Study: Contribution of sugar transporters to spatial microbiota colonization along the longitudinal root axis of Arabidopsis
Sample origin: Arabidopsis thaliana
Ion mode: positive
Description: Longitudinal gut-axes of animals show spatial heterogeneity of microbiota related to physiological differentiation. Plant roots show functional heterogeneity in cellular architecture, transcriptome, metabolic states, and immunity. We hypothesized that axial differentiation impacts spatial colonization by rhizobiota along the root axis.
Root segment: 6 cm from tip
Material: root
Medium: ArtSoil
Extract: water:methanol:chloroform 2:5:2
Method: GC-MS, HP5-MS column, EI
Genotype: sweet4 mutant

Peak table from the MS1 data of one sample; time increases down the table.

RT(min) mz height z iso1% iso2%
5.53 82.0 1.4e3 - - -
5.54 81.0 5.4e3 - - -
5.54 155.0 5.2e3 - - -
5.54 235.1 3.3e3 1 27 13
5.54 161.0 2.6e3 - - -
5.55 89.0 5.0e3 - - -
5.56 120.0 2.5e3 - - -
5.59 128.0 1.1e4 - - -
5.59 83.0 3.4e3 - - -
5.59 251.0 1.8e3 1 18 24
5.62 95.0 1.8e3 - - -
5.64 144.0 1.9e3 - - -
5.64 249.0 1.6e3 - - -
5.65 157.1 3.5e3 1 18 18
5.65 129.1 3.2e3 - - -
5.65 264.9 2.4e3 1 26 -
5.68 84.1 1.2e4 - - -
5.68 113.1 7.2e3 - - -
5.68 99.1 4.9e3 - - -
5.68 112.1 3.8e3 - - -
5.68 156.1 2.2e3 - - -
5.68 82.0 1.4e3 - - -
5.68 98.1 7.6e3 - - -
5.69 117.0 7.5e3 - - -
5.69 61.0 5.7e3 - - -
5.69 116.0 2.4e3 - - -
5.69 204.0 1.6e3 - - -
5.73 84.1 8.2e3 - - -
5.73 98.0 4.4e3 - - -
5.74 99.1 5.8e3 - - -
5.74 160.0 1.7e3 - - -
5.75 163.0 2.3e3 1 17 21
5.75 155.0 2.7e3 - - -
5.75 167.0 2.2e3 - - -
5.75 137.0 1.5e3 - - -
5.75 220.0 1.6e3 - - -
5.76 112.1 1.2e4 - - -
5.77 156.1 2.7e3 - - -
5.77 141.1 2.1e3 - - -
5.81 99.1 6.6e3 - - -
5.81 98.1 5.5e3 - - -
5.81 83.0 2.9e3 - - -
5.81 87.0 5.1e3 - - -
5.81 129.1 4.0e3 - - -
5.83 190.1 2.4e3 - - -
5.84 251.0 3.4e3 1 14 -
5.84 163.0 2.0e3 - - -
5.87 150.0 3.5e3 - - -
5.87 146.1 4.3e3 - - -
5.87 141.9 1.5e3 - - -
5.87 160.0 4.2e3 1 15 -
5.88 219.1 3.0e3 1 24 -
5.88 115.0 3.8e3 - - -
5.95 197.0 2.4e3 - - -
5.95 241.0 2.4e3 1 12 12
5.95 120.0 2.2e3 - - -
5.95 122.0 8.8e3 1 14 10
5.95 96.0 2.6e3 - - -
5.95 95.0 1.8e3 - - -
5.95 138.0 1.7e3 - - -
5.95 136.0 7.3e3 - - -
5.95 137.0 2.4e3 - - -
5.95 92.0 1.5e3 - - -
5.96 181.0 3.5e3 1 21 -
5.96 112.0 2.6e3 - - -
5.97 189.0 2.5e3 - - -
5.98 191.0 8.9e3 1 23 -
5.98 247.0 3.2e3 1 24 -
5.98 193.0 3.1e3 1 21 15
5.98 263.0 2.1e3 1 30 -
5.98 176.9 2.0e3 - - -
5.98 279.0 5.7e3 1 31 27
5.98 265.0 1.5e3 - - -
5.99 154.0 3.4e3 - - -
6.00 97.1 4.7e3 - - -
6.00 113.1 6.0e3 - - -
6.00 115.0 5.5e3 - - -
6.00 171.1 4.4e3 1 15 19
6.10 174.0 1.0e4 1 18 7
6.10 115.0 3.2e3 - - -
6.10 89.0 2.8e3 - - -
6.10 228.0 6.0e3 1 18 -
6.11 95.0 2.4e3 - - -
6.12 97.0 5.8e3 - - -
6.12 128.1 5.7e3 - - -
6.12 111.0 1.7e3 - - -
6.14 98.1 7.3e3 - - -
6.14 151.0 9.5e3 1 17 6
6.14 166.1 2.6e3 - - -
6.15 99.1 9.6e3 - - -
6.15 68.1 2.0e3 - - -
6.15 155.1 1.9e3 - - -
6.15 83.1 4.8e3 - - -
6.15 170.2 3.9e3 1 19 -
6.16 146.1 3.8e3 - - -
6.17 156.1 1.7e3 - - -
6.17 112.1 9.4e3 - - -
6.17 174.1 9.1e3 - - -
6.17 175.0 2.2e3 - - -
6.17 189.0 7.1e3 - - -
